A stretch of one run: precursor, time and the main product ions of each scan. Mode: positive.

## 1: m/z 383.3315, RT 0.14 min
130.932 79
172.985 22
175.117 15
218.950 34
240.983 35
322.984 51
323.149 51
325.288 178
383.333 1000

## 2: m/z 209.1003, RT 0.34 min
87.040 55
91.050 136
103.050 92
105.028 53
115.054 70
121.023 143
149.017 1000
149.054 95
149.942 64
152.054 96
163.089 307
191.032 99
191.062 530
192.061 54

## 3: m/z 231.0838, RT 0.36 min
77.041 15
105.030 147
149.018 89
152.119 15
158.032 39
168.096 16
171.022 16
171.065 63
172.096 16
187.033 74
213.068 122
214.084 18
214.107 58
231.084 1000

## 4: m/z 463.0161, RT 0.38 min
104.993 29
135.003 684
164.928 63
186.995 53
217.004 207
217.076 31
238.925 33
268.998 127
299.010 1000
320.931 49
381.082 144
381.130 55
402.949 113
463.016 349

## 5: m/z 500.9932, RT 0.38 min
104.993 180
177.021 31
186.996 578
254.987 387
262.986 38
269.001 1000
336.980 71
351.018 65
380.931 91
418.990 478
432.997 40
433.011 150
440.990 33
500.992 980

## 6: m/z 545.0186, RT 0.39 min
135.005 399
186.992 233
260.902 57
268.998 74
299.012 1000
320.937 63
381.021 241
402.942 71
433.002 73
463.008 480
463.030 99
484.977 259
492.915 78
545.024 803

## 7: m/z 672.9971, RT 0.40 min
262.981 307
268.998 32
344.904 34
344.984 1000
426.988 146
508.904 20
508.992 530
509.041 23
590.984 117
591.010 59
591.052 16
612.883 22
633.950 23
673.003 561

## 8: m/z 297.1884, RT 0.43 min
104.997 44
150.022 78
196.147 43
215.064 89
215.125 343
225.121 37
237.011 67
237.060 69
237.110 83
237.157 245
253.060 69
253.080 39
281.050 36
297.189 1000

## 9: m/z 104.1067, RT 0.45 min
58.068 158
59.075 10
59.898 7
60.085 215
62.066 9
104.109 1000

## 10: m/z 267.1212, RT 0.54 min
57.037 44
69.036 196
83.056 143
84.081 144
93.073 38
121.067 1000

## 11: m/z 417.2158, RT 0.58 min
91.053 54
119.086 623
120.089 413
121.094 168
135.080 72
136.082 45
148.897 36
190.944 47
234.899 52
294.934 35
335.128 38
382.155 40
400.237 27
417.219 1000

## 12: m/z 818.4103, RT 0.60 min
105.071 14
119.086 109
135.080 32
267.122 20
281.139 61
295.116 14
387.181 261
397.199 16
404.207 161
415.212 1000
432.238 521
818.411 286

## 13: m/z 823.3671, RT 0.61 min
409.163 278
437.195 1000
823.365 285

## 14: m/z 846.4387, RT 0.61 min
119.087 104
135.080 22
281.140 54
295.118 13
397.202 16
415.212 1000
432.239 488
460.273 39
846.444 298

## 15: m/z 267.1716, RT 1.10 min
80.971 23
98.985 1000
155.048 365
211.110 243

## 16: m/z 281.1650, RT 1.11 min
57.072 42
98.978 335
99.013 56
100.980 75
121.036 62
149.023 644
150.028 834
151.028 1000
159.034 71
161.005 250
161.025 48
205.092 107
219.040 111
281.168 220

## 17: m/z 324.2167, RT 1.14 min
57.073 22
113.060 33
139.015 33
149.023 505
201.047 46
205.085 180
271.204 24
279.091 184
279.160 550
289.206 35
289.221 31
307.167 32
307.192 23
324.216 1000

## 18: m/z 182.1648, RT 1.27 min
59.070 73
95.027 47
99.092 428
101.109 48
123.095 265
182.164 1000

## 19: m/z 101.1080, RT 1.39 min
55.058 35
56.064 19
59.063 669
60.046 41
83.089 19
84.089 23
101.109 1000

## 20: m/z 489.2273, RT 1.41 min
79.062 20
105.070 260
119.051 150
278.901 258
309.000 155
364.983 42
366.908 42
366.992 127
489.225 1000

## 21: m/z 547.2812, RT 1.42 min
59.062 156
89.060 7
119.086 20
133.082 42
292.241 21
404.240 37
406.827 12
530.265 70
530.382 70
547.276 1000

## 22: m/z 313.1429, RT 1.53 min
65.037 59
91.057 621
149.023 1000
205.080 126
205.092 52
239.075 17
276.895 36
295.231 38
313.144 508

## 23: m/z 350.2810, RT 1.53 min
61.042 38
83.088 67
88.119 34
98.982 105
113.061 13
123.087 54
126.088 27
143.122 15
151.105 90
225.194 210
227.198 92
332.967 67
332.988 141
350.285 1000

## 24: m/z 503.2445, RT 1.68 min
105.072 298
119.044 137
119.086 279
133.066 46
292.892 137
293.101 34
338.964 194
380.911 117
383.153 274
383.197 157
420.965 401
442.942 169
443.047 42
503.240 1000

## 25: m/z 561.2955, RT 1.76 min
59.061 67
59.067 85
397.158 46
423.075 42
438.921 49
440.965 104
440.976 55
441.105 147
478.032 57
501.019 65
501.100 39
501.123 182
503.182 52
561.299 1000

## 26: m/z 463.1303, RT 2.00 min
149.046 43
207.034 372
223.064 478
265.025 29
266.998 50
281.052 1000
297.083 363
341.016 49
355.070 264
371.097 228
445.130 167
446.131 56
463.127 76
463.136 38

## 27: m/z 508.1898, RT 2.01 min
149.045 76
207.028 18
223.066 86
281.048 180
297.084 50
355.072 101
371.098 119
371.118 24
445.103 9
445.126 87
447.899 17
463.130 169
491.304 18
508.185 1000

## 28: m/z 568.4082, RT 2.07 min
104.108 23
184.073 132
492.345 80
510.356 1000
568.410 128

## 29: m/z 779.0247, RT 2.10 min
104.110 14
457.287 122
457.316 20
473.264 289
474.257 45
516.366 359
517.344 85
532.341 1000
533.341 83
533.365 36
631.345 23
779.020 380

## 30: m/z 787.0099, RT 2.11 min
104.108 20
473.263 226
532.336 1000
533.340 64
787.012 220

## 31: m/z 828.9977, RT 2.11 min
104.109 139
473.245 45
473.254 37
473.269 200
474.260 89
532.339 1000
533.332 24
548.291 48

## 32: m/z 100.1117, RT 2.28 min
53.044 43
55.058 1000
83.088 730
100.114 740

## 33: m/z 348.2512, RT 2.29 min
98.984 139
113.059 177
123.081 14
174.985 50
176.990 113
252.996 305
254.996 40
276.900 166
294.920 107
330.997 358
331.017 45
348.255 1000

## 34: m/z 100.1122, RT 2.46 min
53.040 20
55.057 980
58.031 21
58.070 20
83.088 763
100.114 1000

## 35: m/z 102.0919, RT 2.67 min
53.007 10
57.073 12
58.068 100
60.048 1000
60.084 205
72.084 17
74.098 64
102.093 864

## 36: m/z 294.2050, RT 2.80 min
113.950 408
131.962 315
157.051 168
161.097 954
173.973 185
174.008 454
175.109 101
203.104 263
221.121 507
252.130 101
259.139 103
277.129 127
277.181 477
294.206 1000

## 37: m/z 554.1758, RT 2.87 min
73.049 24
207.032 122
223.063 259
266.999 238
281.051 254
297.083 58
341.017 33
355.070 701
371.102 1000
429.089 22
445.122 26
519.141 49
537.148 91
554.177 255

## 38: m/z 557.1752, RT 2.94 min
223.063 164
224.063 141
225.062 196
226.057 151
282.049 149
283.052 274
356.064 320
357.068 630
358.067 859
372.104 627
373.100 605
374.102 1000
506.108 130
557.172 691

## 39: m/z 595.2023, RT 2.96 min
59.062 168
595.200 1000

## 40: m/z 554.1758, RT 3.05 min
73.048 24
207.031 122
223.063 246
265.018 18
266.999 232
281.052 238
297.084 64
341.019 35
355.070 740
371.101 1000
429.090 18
519.138 68
537.151 100
554.176 253

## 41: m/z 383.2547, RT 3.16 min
59.063 49
81.069 60
130.929 25
157.103 42
218.958 41
278.987 28
301.142 39
309.209 940
322.993 115
323.213 37
323.227 157
325.281 75
339.004 97
383.252 1000

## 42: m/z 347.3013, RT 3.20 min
57.077 85
71.090 106
98.986 305
109.104 65
139.002 66
176.991 67
209.054 109
254.246 279
255.260 270
329.203 91
329.296 1000
330.009 694
330.101 68
330.197 341

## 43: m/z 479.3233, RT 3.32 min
59.065 387
88.114 808
89.118 249
309.208 149
340.941 22
419.228 96
479.329 1000

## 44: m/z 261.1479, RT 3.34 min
96.958 120
98.976 1000
99.977 146
112.917 103
140.000 177
140.964 173
141.007 173
141.042 246
157.012 91
158.997 123
159.029 312
159.970 215
160.036 123
201.062 322

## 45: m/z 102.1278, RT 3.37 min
58.068 64
60.048 854
60.084 149
72.080 13
74.098 65
102.130 1000

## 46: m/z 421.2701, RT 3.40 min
112.996 213
154.932 36
169.029 1000
198.959 81
212.923 167
256.956 92
257.001 92
298.006 99
300.991 99
326.040 464
342.918 106
361.052 244

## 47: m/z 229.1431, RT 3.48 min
54.938 306
55.058 170
59.058 141
95.969 135
127.084 518
127.956 1000
128.970 52
154.971 57
168.983 283
188.025 189
211.172 267

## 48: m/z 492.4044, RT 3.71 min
60.083 48
102.129 1000
125.000 54
163.016 85
251.046 112
307.110 219
363.173 513
369.010 41
383.047 54
419.237 279
433.259 59
433.276 70
475.298 648
492.404 505

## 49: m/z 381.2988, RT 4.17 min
88.114 8
98.973 6
102.132 12
154.931 32
172.942 127
172.983 8
214.990 46
216.941 21
216.981 17
260.928 23
260.958 153
320.978 10
364.318 22
381.298 1000

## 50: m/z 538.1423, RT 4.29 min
190.999 44
207.032 619
209.008 16
223.064 1000
225.044 22
265.019 18
281.050 972
297.082 85
299.061 129
341.020 20
415.032 11
503.111 123
521.117 353
538.147 380

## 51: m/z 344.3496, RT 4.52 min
88.115 25
98.985 102
152.063 28
153.071 22
174.994 54
215.027 63
233.038 43
251.002 92
251.047 38
326.026 27
327.010 130
327.078 849
327.203 59
344.352 1000

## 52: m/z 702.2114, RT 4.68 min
207.032 50
223.064 146
266.999 141
281.051 223
297.083 102
315.093 30
341.018 320
355.071 692
371.102 603
429.088 496
445.120 438
519.138 39
667.177 132
702.215 1000

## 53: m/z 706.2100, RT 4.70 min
343.016 133
356.073 92
357.068 261
358.067 108
359.066 137
373.100 212
375.098 121
431.088 154
432.085 87
433.083 129
447.118 117
449.117 125
671.176 127
706.210 1000

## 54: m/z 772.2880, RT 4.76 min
88.113 380
184.072 103
415.034 10
633.076 25
772.288 1000

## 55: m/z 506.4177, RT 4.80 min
88.113 877
116.147 13
453.219 13
471.211 53
506.424 1000

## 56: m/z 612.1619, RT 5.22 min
207.032 130
223.064 221
248.987 12
265.020 33
266.999 55
281.051 1000
297.082 516
299.062 79
355.070 670
371.102 41
373.080 59
487.049 13
595.136 222
612.162 587

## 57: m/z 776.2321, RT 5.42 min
223.064 67
266.999 86
281.052 214
297.083 70
341.018 197
355.071 465
371.102 465
415.037 32
429.089 243
445.121 259
503.109 184
519.141 56
741.196 172
776.234 1000

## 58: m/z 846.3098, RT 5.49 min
88.077 11
88.114 387
197.075 11
721.075 15
846.313 1000

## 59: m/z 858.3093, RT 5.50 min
97.082 16
99.095 20
100.113 110
135.062 20
534.974 99
596.969 48
597.008 15
673.059 16
685.054 159
735.074 5
798.166 46
858.315 1000

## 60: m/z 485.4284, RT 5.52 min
59.063 253
88.113 43
88.118 25
235.022 40
467.460 28
468.350 57
485.434 1000

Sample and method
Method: positive mode
Material: lipid standards
Run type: standard
Project: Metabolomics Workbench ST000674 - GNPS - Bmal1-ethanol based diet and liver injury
